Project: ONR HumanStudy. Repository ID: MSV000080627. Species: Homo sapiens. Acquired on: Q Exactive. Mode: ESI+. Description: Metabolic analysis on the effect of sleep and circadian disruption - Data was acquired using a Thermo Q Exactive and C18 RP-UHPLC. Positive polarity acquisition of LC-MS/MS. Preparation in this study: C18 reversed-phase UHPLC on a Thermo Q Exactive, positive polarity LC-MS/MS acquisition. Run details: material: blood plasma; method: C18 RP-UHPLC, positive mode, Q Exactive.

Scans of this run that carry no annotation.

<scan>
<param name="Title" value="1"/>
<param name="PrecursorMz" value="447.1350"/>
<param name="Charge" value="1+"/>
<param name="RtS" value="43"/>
<productMz>54.049 94.924 174.024 188.073 215.052 217.068 235.080 243.049 261.029 261.054 262.061 279.065 280.073 313.745 316.063 373.892 402.119 417.680 430.114 447.141</productMz>
<rel_int>16 24 28 121 48 105 40 24 58 999 144 352 34 25 38 24 42 22 49 130</rel_int>
</scan>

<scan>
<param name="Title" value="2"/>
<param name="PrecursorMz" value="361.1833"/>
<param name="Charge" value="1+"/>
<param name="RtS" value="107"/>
<productMz>55.074 128.049 139.892 149.025 277.762 305.161 361.183</productMz>
<rel_int>14 18 16 24 20 19 999</rel_int>
</scan>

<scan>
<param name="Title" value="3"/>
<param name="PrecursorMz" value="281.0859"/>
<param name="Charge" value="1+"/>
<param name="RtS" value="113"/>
<productMz>68.050 92.049 93.053 94.065 95.060 108.044 109.048 110.060 122.071 124.087 125.091 156.011 157.015 158.007 159.010 204.044 205.047 206.039 207.042 213.113 214.117 281.086</productMz>
<rel_int>41 207 86 23 23 424 184 27 53 881 344 317 268 425 29 615 728 999 80 91 100 906</rel_int>
</scan>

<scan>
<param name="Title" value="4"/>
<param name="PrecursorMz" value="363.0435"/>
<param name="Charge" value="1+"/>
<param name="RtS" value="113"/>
<productMz>57.070 69.041 78.909 84.960 149.024 165.089 180.045 208.039 226.053 232.987 238.902 271.088 302.943 323.057 335.046 336.054 353.058 354.067 363.042</productMz>
<rel_int>115 28 29 40 104 33 67 326 141 56 36 60 33 67 242 53 999 208 516</rel_int>
</scan>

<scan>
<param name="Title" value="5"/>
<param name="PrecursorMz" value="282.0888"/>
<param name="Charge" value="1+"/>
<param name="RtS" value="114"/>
<productMz>68.050 92.049 93.052 108.044 109.048 122.071 124.087 125.091 126.095 156.011 157.015 158.006 159.010 176.017 204.044 205.047 206.039 207.043 208.042 213.113 214.116 282.089</productMz>
<rel_int>40 106 37 297 86 49 677 195 27 22 56 454 100 27 67 132 999 227 33 71 33 443</rel_int>
</scan>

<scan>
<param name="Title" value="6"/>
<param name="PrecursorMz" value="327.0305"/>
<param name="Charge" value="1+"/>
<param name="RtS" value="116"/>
<productMz>163.007 181.017 182.997 183.035 184.006 199.028 200.033 206.013 217.039 224.023 244.979 262.963 262.989 263.908 263.996 280.999 282.006 283.000 286.005 299.013 304.015 305.018</productMz>
<rel_int>43 357 22 29 31 857 27 78 135 24 163 45 999 109 98 814 87 22 209 26 140 25</rel_int>
</scan>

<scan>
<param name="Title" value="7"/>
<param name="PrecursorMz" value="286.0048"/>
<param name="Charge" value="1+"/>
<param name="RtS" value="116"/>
<productMz>163.008 181.017 182.022 183.036 184.006 199.028 200.033 201.046 217.041 235.915 244.980 262.989 263.907 263.995 280.999</productMz>
<rel_int>40 474 33 35 42 999 54 43 150 26 40 704 55 50 509</rel_int>
</scan>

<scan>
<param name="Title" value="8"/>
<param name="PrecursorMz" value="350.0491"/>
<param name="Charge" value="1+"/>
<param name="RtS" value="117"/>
<productMz>58.916 107.985 163.009 181.017 183.036 184.006 199.028 200.034 217.042 227.985 244.983 257.983 262.963 262.989 263.995 280.999 282.008 286.005 304.017 308.971</productMz>
<rel_int>20 25 48 416 38 23 786 48 140 23 124 23 53 972 74 999 106 208 158 88</rel_int>
</scan>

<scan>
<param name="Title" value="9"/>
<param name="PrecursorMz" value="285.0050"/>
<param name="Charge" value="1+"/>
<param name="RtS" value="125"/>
<productMz>117.057 118.061 131.073 143.073 144.076 145.052 158.084 169.052 187.063 197.974 211.989 224.973 225.968 226.972 239.000 249.968 266.983 267.978 268.982 285.004</productMz>
<rel_int>140 26 16 157 34 23 35 22 30 31 34 39 933 116 56 18 47 999 154 23</rel_int>
</scan>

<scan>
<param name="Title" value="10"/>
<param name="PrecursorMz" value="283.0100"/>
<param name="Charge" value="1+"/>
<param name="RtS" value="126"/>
<productMz>117.057 130.067 143.073 158.084 169.054 187.063 195.978 209.991 223.939 223.949 223.970 224.974 225.947 225.968 237.002 239.004 265.940 265.954 265.980 266.983 267.951 267.978</productMz>
<rel_int>227 32 266 60 31 52 33 54 31 41 899 108 36 753 56 49 39 43 999 141 47 840</rel_int>
</scan>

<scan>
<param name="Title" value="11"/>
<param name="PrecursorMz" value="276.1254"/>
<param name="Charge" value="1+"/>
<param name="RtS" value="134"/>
<productMz>55.935 97.011 117.998 132.013 154.124 169.935 183.912 185.930 201.923 203.941 211.930 212.114 213.922 219.936 229.935 231.933 234.952 236.939 254.913 254.952 258.118 276.126</productMz>
<rel_int>116 23 47 62 68 64 148 20 108 54 55 62 999 21 23 261 46 180 61 28 23 159</rel_int>
</scan>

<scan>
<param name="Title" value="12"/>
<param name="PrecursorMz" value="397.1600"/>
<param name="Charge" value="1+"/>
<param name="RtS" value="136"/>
<productMz>361.183 362.191 397.160</productMz>
<rel_int>43 5 999</rel_int>
</scan>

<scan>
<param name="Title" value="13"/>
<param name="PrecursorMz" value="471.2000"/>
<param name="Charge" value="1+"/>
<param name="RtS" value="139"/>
<productMz>108.044 113.022 124.041 156.012 156.077 254.106 311.079 318.066 353.092 435.220 436.231 471.196</productMz>
<rel_int>36 6 11 9 48 11 40 6 32 55 11 999</rel_int>
</scan>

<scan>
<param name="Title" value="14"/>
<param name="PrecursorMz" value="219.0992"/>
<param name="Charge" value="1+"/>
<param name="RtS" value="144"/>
<productMz>56.965 70.066 84.960 90.948 90.977 105.034 106.136 146.062 154.943 155.108 172.953 174.056 174.988 177.969 190.965 194.946 195.946 196.943 197.014 198.004 200.131 219.099</productMz>
<rel_int>73 42 43 40 329 181 35 54 137 54 394 36 245 58 176 52 75 207 41 143 198 999</rel_int>
</scan>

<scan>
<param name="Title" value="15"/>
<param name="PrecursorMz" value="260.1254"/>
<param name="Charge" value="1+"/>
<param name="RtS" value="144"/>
<productMz>57.071 84.045 84.960 86.097 90.977 113.060 116.071 130.051 130.066 140.166 154.944 172.954 190.967 195.970 213.972 219.099 220.106 221.014 229.041 236.953 237.110 237.912</productMz>
<rel_int>36 29 67 28 108 35 62 44 34 27 32 126 47 59 44 999 146 65 45 45 39 148</rel_int>
</scan>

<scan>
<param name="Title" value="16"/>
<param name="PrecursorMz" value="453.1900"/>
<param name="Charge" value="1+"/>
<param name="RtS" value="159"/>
<productMz>50.317 50.442 70.274 79.174 91.201 104.107 115.352 135.288 184.075 258.448 370.623 438.555 453.185</productMz>
<rel_int>25 26 29 31 31 42 32 35 48 36 37 42 999</rel_int>
</scan>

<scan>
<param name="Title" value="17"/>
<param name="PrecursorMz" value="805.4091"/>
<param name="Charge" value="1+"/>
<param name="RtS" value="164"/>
<productMz>66.919 86.096 130.067 159.078 159.094 160.097 170.062 173.131 173.182 184.076 201.105 216.105 228.101 246.110 273.827 288.137 299.104 316.131</productMz>
<rel_int>43 418 249 197 999 62 239 74 54 319 61 227 209 87 59 85 79 181</rel_int>
</scan>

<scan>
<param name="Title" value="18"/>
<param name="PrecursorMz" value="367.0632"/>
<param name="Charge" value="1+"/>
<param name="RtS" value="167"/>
<productMz>53.041 56.965 57.071 110.072 139.015 182.999 201.007 202.112 219.020 239.009 264.971 264.993 275.083 282.981 286.008 315.885 321.031 322.038 339.042 340.052 343.887 344.051</productMz>
<rel_int>26 23 27 34 29 165 377 32 54 40 198 123 35 34 33 36 999 67 619 47 39 60</rel_int>
</scan>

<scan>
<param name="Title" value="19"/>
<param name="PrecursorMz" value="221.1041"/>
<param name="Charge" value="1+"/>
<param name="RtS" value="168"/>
<productMz>58.066 90.977 149.024 174.985 176.981 181.989 194.994 198.003 199.996 205.132</productMz>
<rel_int>38 427 42 283 723 39 157 135 999 78</rel_int>
</scan>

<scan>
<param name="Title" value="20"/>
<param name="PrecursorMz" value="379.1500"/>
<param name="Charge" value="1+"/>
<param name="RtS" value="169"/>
<productMz>58.916 88.939 95.036 102.882 114.090 155.833 173.078 226.155 227.047 379.149</productMz>
<rel_int>21 22 21 23 23 27 24 25 24 999</rel_int>
</scan>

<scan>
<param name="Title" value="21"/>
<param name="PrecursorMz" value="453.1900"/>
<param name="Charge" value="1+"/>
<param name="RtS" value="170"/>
<productMz>86.097 184.075 185.026 417.215 419.817 453.185</productMz>
<rel_int>14 25 15 56 16 999</rel_int>
</scan>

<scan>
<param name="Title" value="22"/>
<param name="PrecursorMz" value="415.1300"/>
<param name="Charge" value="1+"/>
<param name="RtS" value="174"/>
<productMz>65.901 72.096 136.083 149.190 347.863 375.855 393.867 415.126</productMz>
<rel_int>33 33 35 37 151 130 64 999</rel_int>
</scan>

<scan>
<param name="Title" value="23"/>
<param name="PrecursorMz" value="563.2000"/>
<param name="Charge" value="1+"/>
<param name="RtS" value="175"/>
<productMz>61.985 89.060 103.076 133.087 177.115 273.299 527.231 563.199</productMz>
<rel_int>33 76 36 62 44 38 51 999</rel_int>
</scan>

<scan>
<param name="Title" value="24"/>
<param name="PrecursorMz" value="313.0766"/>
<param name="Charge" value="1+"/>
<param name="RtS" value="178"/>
<productMz>68.050 92.049 93.053 108.044 109.048 127.050 154.061 155.069 156.011 156.077 157.015 157.081 158.007 158.081 173.058 218.023 219.026 220.018 245.103 246.106 247.109 313.077</productMz>
<rel_int>50 215 81 462 178 34 45 72 395 999 343 418 487 69 35 56 66 81 165 192 40 968</rel_int>
</scan>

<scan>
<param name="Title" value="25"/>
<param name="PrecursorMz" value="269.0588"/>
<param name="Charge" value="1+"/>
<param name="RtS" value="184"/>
<productMz>56.965 57.070 70.934 73.029 84.960 87.895 95.086 107.984 121.102 139.077 210.187 228.035 246.021 246.043 247.049 251.205 257.228 264.053 265.059</productMz>
<rel_int>46 28 29 41 33 35 31 29 32 36 118 72 57 999 109 40 33 365 35</rel_int>
</scan>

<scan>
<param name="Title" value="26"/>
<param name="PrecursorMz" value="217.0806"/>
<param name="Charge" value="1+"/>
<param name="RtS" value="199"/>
<productMz>56.966 70.065 88.969 128.951 135.081 135.173 135.946 146.961 153.938 154.943 155.072 172.953 176.972 180.063 184.958 190.965 194.943 194.982 198.115 200.129 209.120 212.954</productMz>
<rel_int>37 34 48 339 46 32 51 218 39 122 61 231 999 45 31 46 407 357 39 359 40 50</rel_int>
</scan>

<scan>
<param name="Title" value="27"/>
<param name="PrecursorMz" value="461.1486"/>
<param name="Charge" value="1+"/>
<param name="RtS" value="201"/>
<productMz>112.992 130.995 131.002 149.014 225.046 303.092 304.773 323.100 341.105 342.114 397.137 415.142 416.145 417.153 429.393</productMz>
<rel_int>58 12 83 29 40 12 14 19 322 49 22 999 223 28 13</rel_int>
</scan>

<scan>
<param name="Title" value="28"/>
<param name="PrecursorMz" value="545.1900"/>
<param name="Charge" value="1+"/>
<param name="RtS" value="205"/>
<productMz>57.936 89.060 143.823 158.953 159.806 184.075 197.081 198.086 201.845 348.796 509.221 545.189</productMz>
<rel_int>35 50 48 46 45 52 753 60 56 46 88 999</rel_int>
</scan>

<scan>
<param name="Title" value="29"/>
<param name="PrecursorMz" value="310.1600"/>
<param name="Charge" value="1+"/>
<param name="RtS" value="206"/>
<productMz>57.070 81.070 108.045 123.081 156.002 156.013 156.078 169.088 209.786 218.024 232.136 250.148 267.151 276.254 278.138 279.145 286.925</productMz>
<rel_int>37 50 153 46 60 265 303 46 45 64 62 56 57 46 999 250 227</rel_int>
</scan>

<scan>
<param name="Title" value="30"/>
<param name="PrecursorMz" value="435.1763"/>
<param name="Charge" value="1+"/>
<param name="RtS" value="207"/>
<productMz>57.919 77.945 81.071 89.060 101.113 188.903 223.172 284.295 399.203 435.175</productMz>
<rel_int>17 20 29 37 22 22 25 21 41 999</rel_int>
</scan>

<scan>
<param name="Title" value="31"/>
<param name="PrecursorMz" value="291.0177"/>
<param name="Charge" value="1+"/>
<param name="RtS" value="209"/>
<productMz>55.935 88.040 114.056 132.066 133.065 134.068 160.060 167.988 178.981 183.011 194.002 206.029 209.981 210.000 223.976 224.016 224.041 225.046 228.011 268.002 269.009 286.013</productMz>
<rel_int>240 27 20 315 999 94 551 22 23 95 84 21 21 106 94 80 92 77 81 320 53 160</rel_int>
</scan>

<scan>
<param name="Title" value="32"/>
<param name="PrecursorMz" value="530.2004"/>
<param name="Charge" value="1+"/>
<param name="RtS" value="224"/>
<productMz>56.965 136.923 154.932 172.943 190.953 195.959 213.969 327.162 345.173 346.176 363.184 407.119 408.121 425.130 426.133 427.132 443.141 444.144 445.139 448.156 466.156 484.167</productMz>
<rel_int>29 23 115 410 332 303 238 74 90 26 64 151 31 348 89 25 999 245 63 23 44 32</rel_int>
</scan>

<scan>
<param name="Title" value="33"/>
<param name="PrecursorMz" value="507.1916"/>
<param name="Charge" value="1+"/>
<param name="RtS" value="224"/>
<productMz>56.966 115.965 121.103 154.934 172.943 190.953 195.959 199.115 213.935 213.969 214.968 255.177 270.197 272.707 327.127 327.163 345.139 407.125 425.131 443.142 444.152 461.116</productMz>
<rel_int>55 133 269 82 461 377 370 196 69 390 95 71 937 50 158 54 80 83 337 999 289 85</rel_int>
</scan>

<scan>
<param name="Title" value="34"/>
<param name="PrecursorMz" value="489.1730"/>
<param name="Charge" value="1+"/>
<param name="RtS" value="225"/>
<productMz>50.066 81.070 89.060 91.056 121.841 123.043 136.049 172.943 190.956 195.961 197.064 213.972 226.951 327.166 345.177 363.188 407.128 425.130 426.141 443.140 444.145 445.148</productMz>
<rel_int>25 30 34 29 29 31 26 205 143 116 27 101 29 115 100 49 117 401 60 999 261 32</rel_int>
</scan>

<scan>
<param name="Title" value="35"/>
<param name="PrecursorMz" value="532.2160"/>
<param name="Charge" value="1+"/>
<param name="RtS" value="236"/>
<productMz>56.966 76.040 81.070 154.934 172.943 190.953 195.959 197.957 201.063 213.969 347.196 365.205 409.143 414.304 415.304 416.311 427.146 428.155 445.157 446.159 447.169 486.193</productMz>
<rel_int>64 55 46 228 988 813 854 35 39 739 144 59 47 38 225 45 385 115 999 227 36 172</rel_int>
</scan>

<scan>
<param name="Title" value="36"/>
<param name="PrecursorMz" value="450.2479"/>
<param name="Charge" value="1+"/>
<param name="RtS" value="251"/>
<productMz>57.034 57.071 85.098 91.105 131.070 135.082 173.097 209.117 210.122 265.146</productMz>
<rel_int>87 53 58 56 999 454 221 854 83 152</rel_int>
</scan>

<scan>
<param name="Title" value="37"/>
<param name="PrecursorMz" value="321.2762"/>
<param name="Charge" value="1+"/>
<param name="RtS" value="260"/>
<productMz>56.907 56.957 57.070 58.066 61.922 69.071 81.070 95.086 113.114 121.103 123.118 139.074 163.040 182.999 184.076 209.151 210.157 226.057 226.956 321.276</productMz>
<rel_int>20 21 37 30 21 44 58 31 27 30 38 33 93 25 33 999 153 24 34 727</rel_int>
</scan>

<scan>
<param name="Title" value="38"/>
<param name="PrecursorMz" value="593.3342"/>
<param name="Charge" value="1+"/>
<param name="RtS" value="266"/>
<productMz>86.097 124.077 126.023 180.102 181.107 184.074 221.858 303.169 410.653 542.136 577.900</productMz>
<rel_int>34 66 58 999 140 345 40 429 41 53 54</rel_int>
</scan>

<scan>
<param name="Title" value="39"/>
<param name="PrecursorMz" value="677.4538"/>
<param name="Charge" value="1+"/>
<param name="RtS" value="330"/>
<productMz>60.081 86.096 87.100 104.107 125.000 184.073 185.077 186.078</productMz>
<rel_int>21 103 13 12 47 999 155 42</rel_int>
</scan>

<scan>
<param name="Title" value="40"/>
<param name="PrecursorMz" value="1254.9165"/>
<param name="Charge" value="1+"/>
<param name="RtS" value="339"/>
<productMz>57.071 60.081 67.055 69.070 71.074 71.086 81.071 85.102 86.096 95.086 97.101 104.108 109.102 119.087 125.001 146.982 184.073 185.080 625.517 749.523 808.589 809.596</productMz>
<rel_int>20 19 32 18 18 18 50 23 425 47 19 18 19 16 36 845 999 54 78 24 60 48</rel_int>
</scan>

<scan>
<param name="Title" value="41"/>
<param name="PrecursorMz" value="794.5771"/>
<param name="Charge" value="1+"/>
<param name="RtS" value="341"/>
<productMz>57.070 60.081 67.054 69.070 71.073 71.086 81.070 83.086 86.096 87.100 95.085 97.101 104.107 109.101 125.000 146.982 184.073 185.077 611.502 612.504 735.491 794.569</productMz>
<rel_int>19 21 18 12 13 15 27 11 227 11 28 11 13 13 41 288 999 38 44 21 20 13</rel_int>
</scan>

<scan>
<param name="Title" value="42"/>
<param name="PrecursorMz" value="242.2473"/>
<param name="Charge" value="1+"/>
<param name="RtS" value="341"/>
<productMz>55.055 56.050 57.070 67.055 69.070 70.065 71.086 81.070 83.086 84.081 85.102 95.086 97.101 98.097 111.117 142.159 163.149 186.224 224.237 225.243 226.180 242.251</productMz>
<rel_int>85 10 69 21 122 116 47 33 114 142 25 39 83 7 14 29 8 14 29 6 33 999</rel_int>
</scan>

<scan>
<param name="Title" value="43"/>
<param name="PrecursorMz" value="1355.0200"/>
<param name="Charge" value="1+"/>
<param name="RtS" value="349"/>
<productMz>55.055 57.070 64.008 67.055 69.071 71.073 71.086 81.070 86.096 93.071 95.086 109.102 123.118 125.000 146.982 147.987 184.073 185.079 199.015 219.111 628.547 649.524</productMz>
<rel_int>14 27 15 19 15 15 19 27 482 19 24 24 17 21 863 24 999 34 16 16 18 32</rel_int>
</scan>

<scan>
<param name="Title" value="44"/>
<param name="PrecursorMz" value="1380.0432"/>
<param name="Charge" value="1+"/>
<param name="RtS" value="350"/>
<productMz>55.079 57.070 67.055 71.086 81.071 83.086 86.096 87.100 95.086 146.982 150.916 184.073 185.079 245.308 310.312 426.315 449.275 1285.825</productMz>
<rel_int>11 19 21 12 24 18 375 17 24 640 16 999 24 14 14 18 16 20</rel_int>
</scan>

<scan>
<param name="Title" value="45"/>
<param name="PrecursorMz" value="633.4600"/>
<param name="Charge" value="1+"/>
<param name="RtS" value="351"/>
<productMz>80.042 92.048 108.135 125.116 147.179 165.092 183.223 184.075 240.284 353.233 567.271 615.471 633.466</productMz>
<rel_int>39 48 42 42 40 87 48 52 45 59 50 81 999</rel_int>
</scan>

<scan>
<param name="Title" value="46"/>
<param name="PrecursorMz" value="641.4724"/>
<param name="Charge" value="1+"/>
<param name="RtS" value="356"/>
<productMz>325.212 359.217 361.232 362.236 363.238 641.472</productMz>
<rel_int>33 30 999 222 10 219</rel_int>
</scan>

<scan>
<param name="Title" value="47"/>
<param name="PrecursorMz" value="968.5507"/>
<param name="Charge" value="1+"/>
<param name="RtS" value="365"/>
<productMz>56.938 86.096 105.926 126.118 146.982 216.907 649.526 694.696 712.547</productMz>
<rel_int>42 491 47 44 999 54 108 63 58</rel_int>
</scan>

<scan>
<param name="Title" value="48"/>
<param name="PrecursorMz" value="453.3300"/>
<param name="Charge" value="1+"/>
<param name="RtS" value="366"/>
<productMz>52.061 57.071 78.077 109.927 133.942 187.036 188.041 271.762 448.845</productMz>
<rel_int>35 72 40 42 37 999 64 47 50</rel_int>
</scan>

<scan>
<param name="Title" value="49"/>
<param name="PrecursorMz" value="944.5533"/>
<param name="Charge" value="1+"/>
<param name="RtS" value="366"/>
<productMz>86.096 123.156 146.982 305.713 318.765 359.126 385.262 570.045 625.527</productMz>
<rel_int>493 58 999 67 69 70 63 66 117</rel_int>
</scan>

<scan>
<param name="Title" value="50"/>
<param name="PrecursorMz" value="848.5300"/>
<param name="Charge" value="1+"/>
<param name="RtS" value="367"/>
<productMz>71.086 81.070 86.096 95.086 97.102 106.989 125.001 146.982 162.957 184.073 315.142 431.683 597.495 599.507 781.566 782.577</productMz>
<rel_int>31 29 456 39 30 23 40 790 79 999 28 30 37 56 30 43</rel_int>
</scan>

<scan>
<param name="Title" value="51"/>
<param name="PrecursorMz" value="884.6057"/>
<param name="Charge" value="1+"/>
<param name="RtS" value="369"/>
<productMz>86.051 86.097 91.924 146.982 184.076 197.148 347.093 365.111 405.661 722.564 723.575 884.603</productMz>
<rel_int>49 133 71 396 237 58 404 387 63 133 85 999</rel_int>
</scan>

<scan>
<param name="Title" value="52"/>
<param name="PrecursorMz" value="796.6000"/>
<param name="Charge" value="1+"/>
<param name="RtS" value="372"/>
<productMz>60.081 71.073 86.096 87.100 95.086 125.000 146.982 184.073 185.077 186.080 613.514</productMz>
<rel_int>17 11 160 14 12 39 126 999 69 14 11</rel_int>
</scan>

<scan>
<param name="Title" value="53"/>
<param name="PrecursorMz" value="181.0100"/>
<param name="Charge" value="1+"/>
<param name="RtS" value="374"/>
<productMz>57.935 97.064 98.961 113.964 114.958 116.972 117.981 118.967 125.972 131.974 139.075 139.988 140.070 140.996 141.983 148.961 159.971 171.980</productMz>
<rel_int>41 13 83 65 12 999 40 164 43 44 12 797 23 145 95 53 23 31</rel_int>
</scan>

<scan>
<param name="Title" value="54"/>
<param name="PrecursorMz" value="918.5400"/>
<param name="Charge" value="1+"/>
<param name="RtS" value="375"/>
<productMz>86.096 146.982 184.075 389.994 471.009</productMz>
<rel_int>572 999 109 72 62</rel_int>
</scan>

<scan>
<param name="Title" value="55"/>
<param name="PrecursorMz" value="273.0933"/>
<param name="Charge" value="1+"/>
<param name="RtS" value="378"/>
<productMz>55.926 88.950 128.977 150.104 201.168 256.267 273.094</productMz>
<rel_int>10 13 13 55 11 16 999</rel_int>
</scan>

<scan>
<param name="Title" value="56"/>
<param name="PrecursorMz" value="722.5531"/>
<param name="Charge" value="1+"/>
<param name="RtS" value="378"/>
<productMz>86.097 146.983 169.095 184.076 304.264 325.394 342.408 407.888 477.129 540.486 664.475 722.553</productMz>
<rel_int>21 19 11 50 12 9 9 10 11 46 19 999</rel_int>
</scan>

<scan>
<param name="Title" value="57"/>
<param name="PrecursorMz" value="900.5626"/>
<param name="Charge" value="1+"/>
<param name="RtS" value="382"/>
<productMz>71.086 85.102 86.096 95.086 146.982 152.039 184.075 213.159 289.941 315.727 341.309 649.524 650.535 832.590</productMz>
<rel_int>38 39 692 47 999 28 56 31 38 32 59 165 45 49</rel_int>
</scan>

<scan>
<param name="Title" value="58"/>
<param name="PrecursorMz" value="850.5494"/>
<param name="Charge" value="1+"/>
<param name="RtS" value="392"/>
<productMz>57.070 68.974 69.070 71.086 74.076 86.096 96.941 107.060 146.982 162.059 184.073 239.302 269.720 344.057 402.229 466.540 782.571 783.583</productMz>
<rel_int>26 26 34 26 22 447 25 29 999 24 436 31 29 31 33 36 60 37</rel_int>
</scan>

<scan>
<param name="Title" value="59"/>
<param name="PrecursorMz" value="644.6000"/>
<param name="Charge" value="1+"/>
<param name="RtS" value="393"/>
<productMz>62.900 343.288 373.236 642.771 644.597</productMz>
<rel_int>49 54 132 63 999</rel_int>
</scan>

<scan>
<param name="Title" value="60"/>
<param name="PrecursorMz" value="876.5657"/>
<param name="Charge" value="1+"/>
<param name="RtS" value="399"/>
<productMz>57.071 67.055 71.074 71.086 81.071 86.096 95.086 97.101 109.102 146.982 151.152 184.076 289.990 559.068 625.527 626.534 627.291 750.526</productMz>
<rel_int>39 29 20 32 45 407 39 25 35 999 26 168 20 25 103 39 25 28</rel_int>
</scan>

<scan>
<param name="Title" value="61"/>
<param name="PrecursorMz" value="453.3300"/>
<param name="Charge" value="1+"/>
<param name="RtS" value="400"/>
<productMz>166.216 187.037 188.041 371.804 388.366 453.335</productMz>
<rel_int>44 999 58 36 40 105</rel_int>
</scan>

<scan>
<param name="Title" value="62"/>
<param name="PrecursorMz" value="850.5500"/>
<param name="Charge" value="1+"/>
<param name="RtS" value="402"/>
<productMz>51.912 57.071 62.886 67.055 79.055 81.071 85.102 86.096 91.952 95.086 97.102 121.042 125.001 146.982 164.922 184.073 267.052 599.508 600.527 782.585</productMz>
<rel_int>25 35 25 41 29 47 35 586 26 32 27 26 30 999 37 481 30 49 53 50</rel_int>
</scan>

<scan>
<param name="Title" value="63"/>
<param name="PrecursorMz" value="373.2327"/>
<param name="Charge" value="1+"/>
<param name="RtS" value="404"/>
<productMz>90.977 136.876 157.879 202.794 327.226 328.236</productMz>
<rel_int>890 39 42 47 999 219</rel_int>
</scan>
